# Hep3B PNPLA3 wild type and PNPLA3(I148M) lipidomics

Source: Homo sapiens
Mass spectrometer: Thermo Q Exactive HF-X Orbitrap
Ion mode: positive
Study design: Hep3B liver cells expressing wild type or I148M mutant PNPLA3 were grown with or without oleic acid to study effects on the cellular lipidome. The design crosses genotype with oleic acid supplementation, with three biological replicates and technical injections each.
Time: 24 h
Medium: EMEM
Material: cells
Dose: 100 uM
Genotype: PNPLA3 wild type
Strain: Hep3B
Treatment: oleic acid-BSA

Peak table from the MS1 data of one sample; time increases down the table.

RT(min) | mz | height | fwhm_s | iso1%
17.50 | 395.3518 | 2.2e6 | 5 | 29
17.50 | 715.5627 | 2.2e6 | 5 | 44
17.50 | 339.2892 | 1.8e6 | 5 | 26
17.50 | 1376.1906 | 8.1e5 | 4 | 77
17.52 | 659.5956 | 1.4e6 | 4 | 51
17.52 | 600.6079 | 9.9e5 | 6 | 52
17.53 | 834.7175 | 1.6e6 | 6 | 67
17.53 | 839.6747 | 1.5e6 | 4 | 53
17.53 | 860.7336 | 1.3e6 | 7 | 87
17.55 | 865.6889 | 1.2e6 | 7 | 49
17.55 | 720.6501 | 1.1e6 | 5 | 54
17.55 | 383.3305 | 5.9e5 | 5 | -
17.55 | 826.7135 | 5.5e5 | 7 | -
17.56 | 724.6596 | 1.7e6 | 5 | 45
17.56 | 891.7044 | 7.9e5 | 5 | 50
17.56 | 729.6152 | 7.6e5 | 4 | -
17.56 | 887.7473 | 6.7e5 | 7 | -
17.56 | 886.7492 | 6.5e5 | 7 | -
17.56 | 995.9112 | 6.5e5 | 6 | 77
17.56 | 751.6700 | 6.4e5 | 5 | 51
17.58 | 823.6767 | 1.8e6 | 31 | -
17.59 | 634.6495 | 7.6e6 | 5 | 50
17.59 | 656.6315 | 1.8e6 | 5 | 40
17.59 | 810.7180 | 1.3e6 | 5 | 58
17.59 | 678.6876 | 1.1e6 | 4 | 47
17.61 | 647.5586 | 1.1e6 | 7 | 57
17.62 | 822.6734 | 3.2e6 | 31 | -
17.62 | 644.6341 | 8.7e5 | 4 | -
17.62 | 642.6030 | 7.5e5 | 6 | 38
17.64 | 673.5741 | 2.1e6 | 5 | 46
17.64 | 662.6445 | 1.1e6 | 5 | -
17.64 | 816.6508 | 7.2e5 | 9 | 44
17.64 | 854.6571 | 6.9e5 | 6 | 58
17.64 | 689.5497 | 5.8e5 | 4 | -
17.68 | 676.6602 | 6.5e6 | 5 | 46
17.68 | 698.6424 | 5.3e6 | 6 | 47
17.68 | 658.6496 | 4.6e6 | 6 | 50
17.68 | 720.6976 | 1.1e6 | 6 | 52
17.71 | 893.7201 | 6.0e5 | 7 | -
17.73 | 608.6340 | 6.4e6 | 6 | 45
